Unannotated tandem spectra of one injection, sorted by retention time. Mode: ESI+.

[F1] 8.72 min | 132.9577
86.105 = 0.21
87.067 = 0.25
88.993 = 1.00
90.075 = 0.05
97.135 = 0.04
101.040 = 0.70
105.138 = 0.17
115.025 = 0.09

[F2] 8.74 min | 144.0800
85.070 = 0.08
88.076 = 0.13
97.027 = 0.04
99.096 = 0.25
100.094 = 0.08
101.070 = 0.11
102.125 = 0.11
111.030 = 0.15
112.086 = 1.00
114.107 = 0.03
115.118 = 0.07
116.081 = 0.28
117.144 = 0.18
126.089 = 0.44
127.148 = 0.40
128.101 = 0.03

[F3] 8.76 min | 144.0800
74.094 = 0.06
85.056 = 0.10
88.087 = 0.05
98.079 = 0.72
101.050 = 0.11
111.143 = 0.07
112.070 = 0.83
127.062 = 1.00
127.966 = 0.06

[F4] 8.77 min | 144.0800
73.954 = 0.04
84.082 = 0.14
99.133 = 0.26
100.975 = 0.07
102.008 = 0.04
112.114 = 0.28
127.071 = 1.00

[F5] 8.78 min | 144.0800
101.118 = 0.06
116.148 = 0.14
117.025 = 0.28
127.114 = 1.00
128.078 = 0.07

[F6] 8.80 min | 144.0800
84.095 = 0.05
88.031 = 0.06
100.018 = 0.07
101.108 = 0.08
109.005 = 0.03
111.061 = 0.03
112.108 = 0.37
117.152 = 0.27
126.142 = 0.21
127.163 = 1.00
128.053 = 0.06

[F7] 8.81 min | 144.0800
74.082 = 0.06
99.063 = 0.83
100.000 = 0.22
109.094 = 0.08
112.130 = 1.00
113.078 = 0.04
115.073 = 0.09
126.090 = 0.12
128.106 = 0.04
129.057 = 0.04

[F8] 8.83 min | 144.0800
84.011 = 0.17
86.116 = 0.04
88.086 = 0.06
112.111 = 0.58
113.140 = 0.12
115.122 = 0.05
116.158 = 0.20
126.083 = 0.30
127.094 = 1.00
139.868 = 0.04

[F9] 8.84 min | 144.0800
111.140 = 0.07
112.132 = 1.00
113.051 = 0.08
115.122 = 0.15
116.096 = 0.06
118.134 = 0.03
126.152 = 0.69

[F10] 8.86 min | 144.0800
99.109 = 0.29
116.099 = 0.13
117.160 = 0.19
127.049 = 1.00

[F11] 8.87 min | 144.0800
73.033 = 0.04
84.992 = 0.03
99.061 = 0.34
102.044 = 0.07
112.087 = 0.44
116.137 = 0.10
117.056 = 0.18
126.113 = 0.11
127.069 = 1.00

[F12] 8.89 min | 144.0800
69.936 = 0.05
85.072 = 0.09
101.120 = 0.06
111.119 = 0.08
112.099 = 0.50
118.151 = 0.05
126.098 = 0.14
127.056 = 1.00

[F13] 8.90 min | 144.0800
85.065 = 0.09
88.080 = 0.04
99.067 = 0.31
102.059 = 0.03
126.165 = 0.08
127.171 = 1.00

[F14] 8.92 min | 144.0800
85.084 = 0.08
102.096 = 0.04
112.119 = 0.29
116.101 = 0.10
117.116 = 0.14
126.051 = 0.13
127.100 = 1.00
128.130 = 0.03

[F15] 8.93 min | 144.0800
101.034 = 0.03
112.151 = 0.34
126.156 = 0.12
127.101 = 1.00

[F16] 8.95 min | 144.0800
84.121 = 0.13
85.060 = 0.04
98.126 = 0.12
99.103 = 0.33
112.080 = 0.27
116.139 = 0.06
117.139 = 0.09
127.052 = 1.00

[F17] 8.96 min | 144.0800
85.087 = 0.07
98.133 = 0.15
99.060 = 0.29
101.068 = 0.03
101.992 = 0.05
112.110 = 0.31
117.147 = 0.08
126.075 = 0.12
127.078 = 1.00

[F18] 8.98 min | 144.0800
88.093 = 0.04
99.087 = 0.30
100.987 = 0.06
102.100 = 0.04
111.071 = 0.03
112.141 = 0.30
113.058 = 0.04
116.069 = 0.08
117.100 = 0.10
126.055 = 0.15
127.034 = 1.00

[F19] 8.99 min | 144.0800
84.094 = 0.14
85.083 = 0.03
99.124 = 0.32
101.069 = 0.03
102.046 = 0.04
111.141 = 0.04
112.062 = 0.40
113.052 = 0.03
116.130 = 0.05
117.123 = 0.07
126.106 = 0.19
127.037 = 1.00

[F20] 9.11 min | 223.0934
149.074 = 0.15
151.150 = 0.07
163.182 = 0.18
164.213 = 0.04
165.147 = 0.30
167.068 = 0.06
175.162 = 0.03
177.103 = 0.23
178.163 = 0.19
179.065 = 0.09
180.177 = 0.05
181.164 = 0.04
187.182 = 0.06
190.140 = 0.05
190.966 = 0.93
192.064 = 0.04
193.099 = 0.10
195.088 = 0.12
204.112 = 0.10
205.062 = 1.00
206.943 = 0.03
208.990 = 0.12

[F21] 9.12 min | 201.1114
111.054 = 0.28
129.052 = 0.95
146.999 = 0.08
155.094 = 0.07
169.041 = 0.08
170.968 = 0.04
173.086 = 0.05
183.085 = 1.00

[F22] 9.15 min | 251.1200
190.905 = 0.06
204.928 = 0.09
207.028 = 0.06
209.041 = 0.04
218.962 = 0.20
222.977 = 1.00
233.110 = 0.17
237.105 = 0.03

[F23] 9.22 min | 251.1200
191.011 = 0.06
205.077 = 0.08
207.022 = 0.07
209.098 = 0.05
219.002 = 0.24
223.003 = 1.00
233.140 = 0.15
236.897 = 0.04

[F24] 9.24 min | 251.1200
190.980 = 0.05
204.959 = 0.10
207.030 = 0.05
209.125 = 0.04
219.079 = 0.24
223.035 = 1.00
233.098 = 0.17
237.079 = 0.03

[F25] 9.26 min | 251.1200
147.003 = 0.03
190.959 = 0.05
204.988 = 0.13
207.033 = 0.06
208.998 = 0.05
218.992 = 0.19
223.018 = 1.00
233.083 = 0.14

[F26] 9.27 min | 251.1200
147.042 = 0.03
190.987 = 0.05
204.997 = 0.14
206.978 = 0.06
209.069 = 0.04
219.014 = 0.23
223.017 = 1.00
233.106 = 0.13
236.793 = 0.03

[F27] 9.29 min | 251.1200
147.102 = 0.04
178.970 = 0.04
190.941 = 0.06
204.987 = 0.16
207.131 = 0.06
209.043 = 0.04
218.996 = 0.21
223.029 = 1.00
233.081 = 0.15
236.994 = 0.03

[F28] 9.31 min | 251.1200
147.106 = 0.03
190.971 = 0.04
205.036 = 0.11
207.000 = 0.05
209.041 = 0.03
219.010 = 0.17
223.023 = 1.00
233.093 = 0.13

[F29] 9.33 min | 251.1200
190.949 = 0.04
204.972 = 0.12
206.994 = 0.06
209.084 = 0.04
218.995 = 0.19
222.965 = 1.00
233.090 = 0.14

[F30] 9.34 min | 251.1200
190.979 = 0.05
205.032 = 0.11
207.020 = 0.07
208.999 = 0.03
218.992 = 0.19
223.027 = 1.00
233.107 = 0.11

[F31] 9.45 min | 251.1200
191.102 = 0.05
205.048 = 0.08
207.017 = 0.09
208.989 = 0.04
218.995 = 0.17
223.005 = 1.00
233.130 = 0.10

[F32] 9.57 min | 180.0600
105.090 = 1.00
152.112 = 0.10
162.097 = 0.31

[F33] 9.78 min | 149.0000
107.076 = 0.10
116.991 = 0.28
121.060 = 1.00
131.085 = 0.06

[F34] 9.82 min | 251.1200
191.057 = 0.05
205.049 = 0.05
207.058 = 0.06
209.034 = 0.04
219.052 = 0.12
223.074 = 1.00
233.198 = 0.10

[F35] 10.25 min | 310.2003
91.113 = 0.04
93.112 = 0.11
103.119 = 0.03
107.137 = 0.06
121.152 = 0.37
131.127 = 0.17
149.104 = 0.39
157.062 = 0.13
167.120 = 0.09
251.187 = 1.00
277.315 = 0.03
278.279 = 0.04

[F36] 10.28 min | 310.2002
91.111 = 0.06
93.129 = 0.15
107.146 = 0.05
121.142 = 0.48
131.141 = 0.12
144.156 = 0.03
149.116 = 0.38
157.052 = 0.07
167.159 = 0.10
251.185 = 1.00

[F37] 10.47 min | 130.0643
74.106 = 0.15
84.064 = 1.00
85.071 = 0.04
86.081 = 0.08
87.110 = 0.14
99.107 = 0.08
102.108 = 0.31
112.121 = 0.12
113.144 = 0.13

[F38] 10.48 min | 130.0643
84.065 = 1.00
87.043 = 0.17
91.095 = 0.04
101.108 = 0.04

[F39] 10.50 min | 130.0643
70.076 = 0.08
74.078 = 0.15
84.037 = 1.00
85.046 = 0.04
86.121 = 0.12
87.087 = 0.15
98.113 = 0.08
99.060 = 0.07
102.116 = 0.25
103.117 = 0.06
112.036 = 0.14
113.074 = 0.07

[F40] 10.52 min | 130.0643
74.079 = 0.11
84.060 = 1.00
86.107 = 0.07
86.991 = 0.15
98.095 = 0.13
102.108 = 0.33
103.110 = 0.05
113.155 = 0.09

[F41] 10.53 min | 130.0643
69.093 = 0.09
72.063 = 0.10
74.071 = 0.60
86.067 = 0.75
87.065 = 0.91
90.093 = 0.09
91.051 = 0.04
97.136 = 0.14
99.126 = 0.44
101.080 = 0.17
112.154 = 1.00
113.029 = 0.64

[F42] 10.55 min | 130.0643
74.101 = 0.12
84.094 = 1.00
86.016 = 0.08
87.079 = 0.23
88.080 = 0.12
98.084 = 0.15
99.123 = 0.08
102.073 = 0.32
103.131 = 0.03

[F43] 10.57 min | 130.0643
74.099 = 0.12
84.086 = 1.00
86.037 = 0.13
87.002 = 0.21
98.119 = 0.04
101.059 = 0.04
102.105 = 0.33
113.081 = 0.12

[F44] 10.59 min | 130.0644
84.109 = 1.00
85.113 = 0.04
86.110 = 0.07
87.010 = 0.12
98.114 = 0.08
99.137 = 0.06
102.135 = 0.33
103.088 = 0.04

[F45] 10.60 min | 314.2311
135.127 = 0.11
153.121 = 0.19
255.184 = 1.00

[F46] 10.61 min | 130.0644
71.086 = 0.04
86.073 = 0.41
87.106 = 1.00
88.111 = 0.64
91.128 = 0.03
99.075 = 0.21
100.112 = 0.04
101.094 = 0.10
112.117 = 0.49

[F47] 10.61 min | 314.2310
135.168 = 0.12
153.168 = 0.20
255.216 = 1.00
255.832 = 0.04

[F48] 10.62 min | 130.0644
84.094 = 1.00
85.110 = 0.08
87.019 = 0.20
88.077 = 0.16
102.108 = 0.33
112.143 = 0.10

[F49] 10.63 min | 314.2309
135.112 = 0.11
153.113 = 0.21
255.200 = 1.00

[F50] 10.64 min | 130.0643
84.101 = 1.00
85.050 = 0.05
86.987 = 0.26
88.072 = 0.11
102.102 = 0.35
103.083 = 0.04
113.092 = 0.15

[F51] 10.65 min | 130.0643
84.072 = 1.00
86.016 = 0.07
87.054 = 0.19
98.119 = 0.11
99.088 = 0.03
102.117 = 0.30
103.093 = 0.04
112.116 = 0.08

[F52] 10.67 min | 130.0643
74.109 = 0.10
84.066 = 1.00
85.036 = 0.09
86.072 = 0.15
87.009 = 0.25
88.106 = 0.16
98.076 = 0.08
102.111 = 0.35
113.148 = 0.15

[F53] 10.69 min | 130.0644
84.113 = 1.00
87.040 = 0.22
98.086 = 0.10
100.135 = 0.04

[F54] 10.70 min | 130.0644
84.108 = 1.00
87.116 = 0.18
113.129 = 0.12

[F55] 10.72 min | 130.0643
84.105 = 1.00
85.102 = 0.07
87.102 = 0.28
88.113 = 0.14
98.137 = 0.10
101.115 = 0.04
102.114 = 0.32

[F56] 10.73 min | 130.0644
84.028 = 1.00
85.078 = 0.09
86.041 = 0.11
87.081 = 0.26
91.095 = 0.03
98.127 = 0.14
101.050 = 0.05
102.117 = 0.44
103.068 = 0.05
112.049 = 0.18

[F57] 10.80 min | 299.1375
198.157 = 0.06
211.166 = 0.05
212.163 = 0.04
225.201 = 0.05
226.189 = 0.09
227.183 = 0.03
238.208 = 0.08
239.217 = 0.15
240.193 = 0.17
253.215 = 0.04
254.210 = 0.16
255.249 = 0.12
256.207 = 0.06
257.224 = 0.13
269.246 = 0.04
271.283 = 1.00
272.241 = 0.05
281.313 = 0.11
282.239 = 0.15
284.206 = 0.26

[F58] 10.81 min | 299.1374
198.117 = 0.06
211.149 = 0.06
212.159 = 0.06
225.124 = 0.05
226.119 = 0.11
227.150 = 0.05
238.193 = 0.08
239.153 = 0.17
240.158 = 0.21
253.220 = 0.05
254.199 = 0.17
255.208 = 0.15
256.177 = 0.07
257.197 = 0.15
269.219 = 0.04
271.223 = 1.00
272.193 = 0.09
281.253 = 0.10
282.194 = 0.16
284.168 = 0.29

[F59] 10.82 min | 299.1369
198.116 = 0.06
211.200 = 0.06
212.191 = 0.08
225.149 = 0.06
226.208 = 0.13
227.197 = 0.05
238.216 = 0.07
239.198 = 0.21
240.186 = 0.20
253.222 = 0.06
254.197 = 0.16
255.225 = 0.17
256.215 = 0.08
257.217 = 0.17
269.185 = 0.04
271.236 = 1.00
272.211 = 0.12
281.296 = 0.10
282.205 = 0.16
284.210 = 0.29
285.277 = 0.03

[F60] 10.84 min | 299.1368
198.089 = 0.07
211.118 = 0.07
212.101 = 0.08
225.118 = 0.08
226.149 = 0.14
227.136 = 0.06
238.181 = 0.08
239.165 = 0.18
240.183 = 0.23
241.240 = 0.03
253.169 = 0.05
254.181 = 0.20
255.191 = 0.19
256.193 = 0.09
257.179 = 0.17
269.148 = 0.04
271.206 = 1.00
272.176 = 0.14
281.202 = 0.10
282.178 = 0.16
284.189 = 0.30
285.182 = 0.05

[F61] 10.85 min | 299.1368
198.099 = 0.06
211.179 = 0.06
212.176 = 0.08
225.171 = 0.05
226.164 = 0.13
227.204 = 0.06
238.200 = 0.06
239.188 = 0.19
240.189 = 0.23
253.256 = 0.05
254.227 = 0.18
255.229 = 0.19
256.221 = 0.07
257.200 = 0.17
269.292 = 0.04
271.262 = 1.00
272.221 = 0.14
281.260 = 0.11
282.219 = 0.15
283.254 = 0.04
284.182 = 0.25
285.166 = 0.04

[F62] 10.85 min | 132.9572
87.108 = 0.09
89.000 = 0.96
101.014 = 0.73
105.096 = 1.00
115.096 = 0.05

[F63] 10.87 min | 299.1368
198.135 = 0.06
211.144 = 0.06
212.174 = 0.07
225.130 = 0.08
226.164 = 0.15
227.216 = 0.06
238.171 = 0.07
239.184 = 0.17
240.170 = 0.26
253.236 = 0.06
254.205 = 0.17
255.210 = 0.17
256.204 = 0.08
257.192 = 0.19
269.237 = 0.06
271.207 = 1.00
272.216 = 0.13
281.238 = 0.10
282.208 = 0.18
284.169 = 0.27
285.189 = 0.04

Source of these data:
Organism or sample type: Homo sapiens
Mass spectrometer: LTQ Orbitrap Velos (Thermo Scientific)
Material: maternal plasma
Project: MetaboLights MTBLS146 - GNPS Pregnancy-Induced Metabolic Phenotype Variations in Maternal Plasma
